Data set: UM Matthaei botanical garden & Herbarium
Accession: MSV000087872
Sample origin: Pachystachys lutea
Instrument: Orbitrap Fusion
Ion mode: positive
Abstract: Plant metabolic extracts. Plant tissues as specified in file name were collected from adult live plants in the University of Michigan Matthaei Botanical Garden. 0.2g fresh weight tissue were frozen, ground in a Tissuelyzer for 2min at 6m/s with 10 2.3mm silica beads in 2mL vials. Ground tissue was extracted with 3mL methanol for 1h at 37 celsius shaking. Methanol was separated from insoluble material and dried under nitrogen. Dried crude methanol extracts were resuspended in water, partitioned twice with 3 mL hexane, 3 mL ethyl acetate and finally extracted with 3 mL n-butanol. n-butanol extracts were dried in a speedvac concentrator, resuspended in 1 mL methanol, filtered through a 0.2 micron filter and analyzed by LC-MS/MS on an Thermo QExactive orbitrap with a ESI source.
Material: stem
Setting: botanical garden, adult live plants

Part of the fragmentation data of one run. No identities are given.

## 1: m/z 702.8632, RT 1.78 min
90.977; 7 | 158.964; 17 | 226.951; 100 | 242.925; 2 | 294.938; 5 | 362.926; 19 | 430.913; 4

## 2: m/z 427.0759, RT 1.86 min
52.028; 5 | 158.996; 8 | 170.997; 6 | 189.007; 7 | 201.007; 13 | 219.018; 11 | 243.016; 11 | 261.028; 100 | 265.022; 15 | 273.028; 9 | 279.038; 42 | 291.038; 19 | 321.049; 22 | 336.829; 6 | 336.865; 10 | 336.901; 5 | 427.075; 14

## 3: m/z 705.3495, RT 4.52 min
129.138; 3 | 177.054; 11 | 220.097; 45 | 221.090; 3 | 234.113; 6 | 291.169; 20 | 293.187; 4 | 305.185; 4 | 359.874; 4 | 486.472; 4 | 511.668; 3 | 523.281; 4 | 529.300; 16 | 541.302; 6 | 541.411; 5 | 543.315; 16 | 631.204; 4 | 705.348; 100

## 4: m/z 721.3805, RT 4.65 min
53.993; 3 | 149.930; 5 | 177.054; 17 | 234.113; 13 | 236.129; 45 | 293.186; 9 | 307.204; 23 | 469.233; 6 | 545.330; 19 | 704.361; 8 | 721.380; 100

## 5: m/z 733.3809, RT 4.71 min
82.873; 7 | 83.913; 5 | 149.866; 7 | 177.055; 21 | 234.113; 10 | 336.814; 10 | 347.243; 22 | 390.826; 7 | 450.370; 6 | 493.388; 6 | 500.275; 16 | 513.490; 7 | 523.290; 57 | 530.949; 8 | 553.326; 7 | 557.329; 20 | 716.348; 10 | 733.379; 100

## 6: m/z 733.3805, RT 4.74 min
53.030; 7 | 109.044; 8 | 177.055; 19 | 218.940; 8 | 249.908; 7 | 336.808; 11 | 347.244; 21 | 360.321; 8 | 381.440; 9 | 500.275; 21 | 523.290; 56 | 550.248; 9 | 557.333; 27 | 716.345; 14 | 733.380; 100

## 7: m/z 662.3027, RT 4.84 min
60.089; 4 | 151.039; 100 | 169.049; 32 | 189.071; 5 | 281.734; 5 | 295.081; 20 | 313.092; 26 | 488.246; 5 | 617.758; 5

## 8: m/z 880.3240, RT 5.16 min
89.913; 3 | 97.029; 100 | 127.040; 4 | 151.039; 34 | 167.070; 6 | 173.060; 5 | 181.050; 11 | 205.085; 24 | 217.087; 6 | 235.096; 4 | 247.060; 41 | 265.071; 34 | 265.107; 5 | 283.082; 15 | 345.953; 4 | 546.558; 4 | 732.140; 4

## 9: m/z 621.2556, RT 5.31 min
80.885; 4 | 336.764; 5 | 336.805; 11 | 336.868; 6 | 436.183; 6 | 446.169; 15 | 447.180; 6 | 448.188; 26 | 464.181; 100 | 478.693; 4 | 548.092; 5

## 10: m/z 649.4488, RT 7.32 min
72.995; 4 | 99.018; 5 | 177.088; 100 | 193.120; 41 | 205.247; 6 | 207.099; 56 | 223.130; 90 | 253.141; 57 | 269.171; 7 | 299.183; 10 | 493.066; 6

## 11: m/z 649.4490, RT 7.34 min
177.088; 92 | 193.119; 37 | 207.099; 47 | 223.130; 100 | 253.141; 52 | 269.172; 7 | 293.347; 4 | 299.184; 7 | 369.225; 6 | 480.673; 5

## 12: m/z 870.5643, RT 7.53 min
184.073; 1 | 459.216; 3 | 460.226; 3 | 492.251; 3 | 516.252; 2 | 519.239; 11 | 520.246; 8 | 531.239; 14 | 533.254; 6 | 534.261; 1 | 548.278; 6 | 560.243; 2 | 591.260; 11 | 592.267; 23 | 593.272; 4 | 594.284; 1 | 838.540; 3 | 870.564; 100

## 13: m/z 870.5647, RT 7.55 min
459.218; 4 | 460.227; 2 | 492.252; 3 | 503.240; 1 | 516.250; 1 | 519.239; 12 | 520.247; 7 | 531.239; 12 | 532.246; 1 | 533.254; 6 | 548.277; 6 | 560.245; 2 | 591.259; 10 | 592.267; 24 | 593.275; 5 | 594.279; 2 | 838.537; 3 | 870.564; 100

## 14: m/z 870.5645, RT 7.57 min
459.218; 4 | 460.227; 2 | 492.253; 3 | 519.238; 11 | 520.246; 8 | 531.239; 12 | 531.319; 1 | 532.247; 1 | 533.254; 7 | 548.278; 5 | 560.240; 1 | 577.243; 1 | 591.260; 11 | 592.266; 24 | 593.275; 5 | 594.279; 2 | 838.540; 4 | 870.564; 100

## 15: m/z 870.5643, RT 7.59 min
459.218; 3 | 460.224; 2 | 492.251; 3 | 505.223; 1 | 516.251; 2 | 519.238; 11 | 520.247; 9 | 531.238; 13 | 533.254; 5 | 534.261; 1 | 548.278; 8 | 560.242; 2 | 591.258; 11 | 592.267; 25 | 593.276; 5 | 594.279; 1 | 838.537; 3 | 870.564; 100

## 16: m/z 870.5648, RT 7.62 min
459.217; 3 | 460.226; 2 | 492.252; 2 | 516.251; 1 | 519.239; 12 | 520.246; 8 | 531.239; 12 | 532.245; 1 | 533.254; 6 | 534.257; 1 | 548.277; 6 | 560.240; 2 | 591.260; 10 | 592.267; 24 | 593.274; 6 | 594.278; 2 | 838.539; 3 | 870.564; 100

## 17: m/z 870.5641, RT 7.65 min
184.073; 1 | 459.219; 4 | 460.228; 2 | 492.251; 2 | 516.250; 1 | 519.238; 12 | 520.246; 7 | 531.239; 12 | 533.255; 6 | 548.278; 6 | 560.242; 2 | 591.258; 10 | 592.266; 25 | 593.274; 8 | 594.278; 3 | 745.825; 1 | 838.540; 3 | 870.563; 100

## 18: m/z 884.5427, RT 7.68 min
473.194; 3 | 474.205; 4 | 517.224; 3 | 530.229; 3 | 533.217; 18 | 534.225; 8 | 545.218; 34 | 547.234; 21 | 548.236; 13 | 562.257; 7 | 574.222; 4 | 605.239; 35 | 606.246; 30 | 607.253; 21 | 608.257; 19 | 852.514; 7 | 856.542; 4 | 884.542; 100

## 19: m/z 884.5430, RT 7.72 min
473.197; 3 | 474.204; 3 | 506.231; 2 | 517.222; 3 | 533.218; 16 | 534.225; 8 | 545.218; 31 | 547.233; 19 | 548.237; 11 | 562.257; 7 | 574.220; 4 | 605.239; 33 | 606.247; 26 | 607.253; 18 | 608.258; 16 | 852.519; 6 | 856.538; 2 | 884.543; 100

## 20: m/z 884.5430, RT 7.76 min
473.195; 3 | 474.203; 4 | 517.225; 3 | 533.218; 19 | 534.225; 9 | 545.218; 35 | 546.224; 3 | 547.233; 20 | 548.237; 13 | 562.256; 7 | 574.221; 5 | 605.239; 37 | 606.246; 30 | 607.254; 19 | 608.258; 17 | 852.514; 7 | 856.545; 3 | 884.543; 100

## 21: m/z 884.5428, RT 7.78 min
473.196; 3 | 474.204; 4 | 517.223; 3 | 533.218; 17 | 534.224; 8 | 545.218; 33 | 546.224; 3 | 547.233; 19 | 548.236; 13 | 562.255; 6 | 574.219; 5 | 605.239; 33 | 606.246; 29 | 607.253; 20 | 608.257; 17 | 852.515; 6 | 856.545; 3 | 884.543; 100

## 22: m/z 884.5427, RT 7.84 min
473.197; 4 | 474.202; 4 | 506.232; 3 | 517.222; 3 | 530.229; 3 | 533.218; 16 | 534.225; 9 | 545.218; 33 | 547.233; 14 | 548.237; 6 | 562.259; 7 | 574.221; 4 | 605.239; 37 | 606.246; 25 | 607.253; 9 | 608.257; 9 | 852.515; 7 | 884.543; 100

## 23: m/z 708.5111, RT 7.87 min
51.979; 2 | 57.071; 2 | 61.030; 2 | 86.922; 3 | 105.030; 3 | 125.007; 3 | 168.886; 3 | 375.389; 3 | 439.202; 13 | 495.266; 99 | 495.338; 5 | 532.021; 3 | 551.328; 100 | 607.391; 96 | 663.452; 56

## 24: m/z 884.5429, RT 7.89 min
473.197; 3 | 474.204; 3 | 506.231; 3 | 533.218; 17 | 534.226; 10 | 545.218; 33 | 546.227; 3 | 547.233; 17 | 548.237; 9 | 562.258; 7 | 574.224; 3 | 605.239; 34 | 606.246; 27 | 607.253; 14 | 608.257; 12 | 852.516; 7 | 856.545; 3 | 884.542; 100

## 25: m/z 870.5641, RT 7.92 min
459.218; 3 | 460.225; 2 | 492.250; 2 | 516.251; 1 | 519.238; 11 | 520.246; 7 | 531.239; 11 | 532.244; 1 | 533.254; 6 | 534.259; 1 | 548.278; 5 | 560.239; 2 | 591.260; 11 | 592.267; 23 | 593.274; 6 | 594.278; 3 | 838.538; 3 | 870.563; 100

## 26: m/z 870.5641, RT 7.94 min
459.217; 3 | 460.225; 2 | 492.251; 2 | 516.251; 1 | 519.238; 12 | 520.246; 8 | 531.239; 11 | 532.245; 1 | 533.254; 6 | 534.258; 1 | 548.278; 6 | 560.240; 2 | 591.260; 10 | 592.267; 24 | 593.274; 6 | 594.278; 2 | 838.540; 3 | 870.564; 100

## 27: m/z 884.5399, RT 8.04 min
473.197; 2 | 474.203; 3 | 517.224; 3 | 530.231; 3 | 533.217; 17 | 534.224; 7 | 545.218; 33 | 546.222; 2 | 547.233; 15 | 548.234; 8 | 562.256; 7 | 574.220; 5 | 605.239; 32 | 606.246; 25 | 607.253; 13 | 608.259; 11 | 852.515; 7 | 884.542; 100

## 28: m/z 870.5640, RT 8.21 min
459.217; 3 | 460.224; 2 | 492.250; 3 | 516.252; 1 | 519.239; 12 | 520.246; 8 | 531.239; 12 | 532.245; 1 | 533.254; 7 | 534.257; 2 | 548.278; 5 | 560.242; 2 | 591.259; 12 | 592.266; 26 | 593.274; 7 | 594.278; 4 | 838.536; 3 | 870.563; 100

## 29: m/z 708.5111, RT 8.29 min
90.046; 2 | 172.967; 2 | 173.785; 2 | 323.198; 2 | 339.852; 2 | 439.203; 13 | 495.266; 89 | 551.328; 100 | 607.390; 82 | 663.452; 47

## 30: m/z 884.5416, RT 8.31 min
473.198; 3 | 474.205; 3 | 517.219; 3 | 533.217; 15 | 534.224; 6 | 545.217; 29 | 546.224; 2 | 547.233; 16 | 548.236; 12 | 562.253; 5 | 574.219; 3 | 605.238; 30 | 606.246; 26 | 607.253; 16 | 608.259; 14 | 852.520; 7 | 856.548; 4 | 884.542; 100

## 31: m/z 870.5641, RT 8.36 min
459.217; 3 | 460.226; 2 | 492.251; 2 | 505.221; 1 | 516.253; 1 | 519.238; 11 | 520.246; 7 | 531.239; 11 | 533.254; 6 | 534.257; 1 | 548.278; 6 | 560.242; 2 | 591.259; 10 | 592.266; 24 | 593.275; 7 | 594.278; 3 | 838.536; 3 | 870.563; 100

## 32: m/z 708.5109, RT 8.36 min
66.889; 3 | 245.256; 3 | 269.147; 3 | 398.125; 3 | 439.204; 12 | 462.015; 3 | 495.265; 96 | 551.327; 100 | 573.503; 4 | 607.390; 90 | 663.452; 56

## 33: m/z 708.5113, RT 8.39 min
147.045; 4 | 198.050; 4 | 352.316; 4 | 439.207; 20 | 495.265; 98 | 551.328; 100 | 607.390; 100 | 607.482; 7 | 663.450; 55

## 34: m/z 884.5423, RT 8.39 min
474.204; 3 | 506.230; 3 | 517.222; 3 | 533.218; 16 | 534.222; 8 | 545.218; 36 | 546.224; 3 | 547.234; 18 | 548.236; 11 | 562.256; 7 | 574.222; 5 | 605.239; 39 | 606.246; 32 | 607.253; 18 | 608.257; 14 | 852.517; 7 | 856.546; 3 | 884.543; 100

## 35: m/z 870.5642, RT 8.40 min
459.218; 4 | 460.225; 2 | 492.252; 3 | 516.250; 1 | 519.238; 11 | 520.246; 8 | 531.239; 11 | 532.244; 1 | 533.254; 8 | 534.259; 1 | 548.278; 6 | 560.244; 1 | 591.260; 11 | 592.267; 27 | 593.274; 9 | 594.278; 4 | 838.537; 3 | 870.563; 100

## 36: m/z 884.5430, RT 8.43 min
473.197; 3 | 506.231; 2 | 517.223; 3 | 530.228; 3 | 533.218; 17 | 534.225; 8 | 545.218; 32 | 547.234; 20 | 548.237; 13 | 562.258; 7 | 574.220; 3 | 605.238; 32 | 606.246; 26 | 607.254; 18 | 608.258; 17 | 852.514; 6 | 856.542; 3 | 884.543; 100

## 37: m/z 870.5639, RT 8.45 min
459.217; 4 | 460.226; 3 | 492.252; 3 | 505.224; 1 | 516.251; 1 | 519.239; 11 | 520.246; 8 | 531.239; 11 | 533.255; 7 | 534.255; 2 | 548.279; 5 | 560.239; 2 | 591.260; 11 | 592.266; 25 | 593.275; 9 | 594.277; 3 | 838.540; 2 | 870.563; 100

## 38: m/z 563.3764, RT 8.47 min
59.050; 2 | 67.055; 2 | 80.026; 2 | 131.107; 3 | 145.125; 2 | 177.088; 100 | 193.119; 13 | 207.099; 97 | 223.130; 43 | 253.141; 67 | 273.178; 3 | 283.151; 15 | 299.181; 4 | 329.191; 13 | 369.223; 3 | 396.120; 2 | 472.291; 3 | 495.770; 2

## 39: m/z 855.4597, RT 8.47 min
201.008; 6 | 282.979; 29 | 283.021; 7 | 300.990; 23 | 313.273; 14 | 317.178; 9 | 323.011; 6 | 335.259; 15 | 341.020; 6 | 361.943; 5 | 518.726; 5 | 577.235; 98 | 595.247; 16 | 599.219; 73 | 617.228; 7 | 637.666; 5 | 795.145; 5 | 855.459; 100
